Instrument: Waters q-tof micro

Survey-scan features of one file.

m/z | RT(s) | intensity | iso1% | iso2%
961.806 | 576 | 1.8e3 | 97 | 44
888.854 | 576 | 8.1e3 | 77 | 28
940.885 | 576 | 6.5e3 | 88 | 32
1020.992 | 576 | 4.2e3 | 74 | 23
893.810 | 576 | 2.3e3 | - | -
909.779 | 576 | 2.3e3 | 67 | 23
961.816 | 576 | 1.8e3 | 96 | 44
862.840 | 576 | 3.7e3 | 64 | 23
919.828 | 576 | 2.4e3 | 60 | 36
1115.064 | 576 | 1.7e3 | - | -
966.895 | 576 | 2.9e3 | 94 | -
1087.037 | 577 | 4.1e3 | 89 | 45
1091.998 | 577 | 1.9e3 | 79 | -
326.381 | 577 | 1.4e3 | - | -
894.815 | 577 | 1.4e3 | 45 | -
1107.974 | 577 | 1.5e3 | - | -
836.822 | 577 | 3.3e3 | 47 | 29
857.756 | 577 | 1.4e3 | - | -
1061.019 | 578 | 2.0e3 | 96 | -
914.861 | 578 | 1.7e3 | - | -
1153.070 | 578 | 2.4e3 | - | -
239.148 | 579 | 1.5e3 | - | -
362.926 | 579 | 1.5e3 | - | -
1154.086 | 579 | 3.7e3 | 46 | -
1158.036 | 579 | 1.5e3 | - | -
1147.998 | 579 | 4.4e3 | 90 | 35
1132.024 | 580 | 5.3e3 | 80 | -
1153.085 | 580 | 3.7e3 | - | -
1159.046 | 580 | 1.5e3 | - | -
1121.984 | 581 | 6.7e3 | 81 | 46
1106.009 | 581 | 9.4e3 | 72 | -
1135.045 | 581 | 1.4e3 | - | -
1142.078 | 581 | 2.4e3 | 95 | -
1147.986 | 582 | 2.1e3 | - | -
301.145 | 582 | 1.8e3 | - | -
1116.072 | 582 | 1.7e3 | 76 | -
1096.964 | 582 | 2.9e3 | 45 | -
1079.992 | 582 | 4.6e3 | 71 | 33
1142.086 | 582 | 1.9e3 | - | -
1077.042 | 582 | 4.0e3 | 33 | -
1095.962 | 583 | 3.4e3 | - | -
1115.056 | 585 | 1.7e3 | - | -
1049.024 | 585 | 1.8e3 | 73 | 22
1115.077 | 585 | 1.7e3 | - | -
916.881 | 585 | 2.1e3 | - | -
362.928 | 585 | 1.6e3 | - | -
1059.045 | 585 | 2.4e3 | - | -
664.456 | 586 | 2.3e3 | - | -
942.898 | 586 | 1.7e3 | - | -
890.871 | 586 | 5.2e3 | 70 | 25
911.798 | 586 | 2.1e3 | - | -
917.887 | 586 | 1.7e3 | - | -
1060.045 | 586 | 1.8e3 | 47 | -
1089.055 | 586 | 1.5e3 | - | -
885.783 | 587 | 3.2e3 | - | -
1033.053 | 587 | 1.4e3 | - | -
864.853 | 587 | 7.7e3 | 76 | 22
1033.025 | 587 | 3.0e3 | 83 | 30
869.810 | 587 | 2.2e3 | 60 | 24
886.785 | 587 | 2.1e3 | 44 | -
1181.122 | 587 | 1.5e3 | - | -
1155.100 | 588 | 4.9e3 | - | -
1157.109 | 588 | 1.9e3 | 58 | -
1176.040 | 588 | 1.7e3 | - | -
1160.058 | 588 | 2.3e3 | - | -
1156.104 | 588 | 3.9e3 | - | -
1177.035 | 588 | 1.7e3 | 42 | 14
1129.085 | 589 | 8.1e3 | 87 | 41
1135.047 | 589 | 3.3e3 | 40 | -
1150.016 | 589 | 2.7e3 | 82 | -
1103.071 | 590 | 4.8e3 | 82 | -
1108.021 | 591 | 2.4e3 | 88 | -
1123.993 | 591 | 1.7e3 | 66 | -
301.144 | 591 | 1.6e3 | - | -
181.035 | 594 | 1.8e3 | - | -
1087.066 | 594 | 1.5e3 | 81 | -
1061.070 | 594 | 1.6e3 | - | -
918.901 | 595 | 2.0e3 | 56 | 20
1066.016 | 595 | 1.9e3 | 66 | -
1061.059 | 596 | 2.5e3 | 83 | 28
892.886 | 596 | 6.0e3 | 65 | 16
1157.116 | 596 | 2.3e3 | 107 | -
430.911 | 596 | 1.6e3 | - | -
913.816 | 597 | 2.5e3 | 55 | 21
1162.074 | 597 | 1.4e3 | 80 | -
1131.104 | 597 | 2.1e3 | 64 | 30
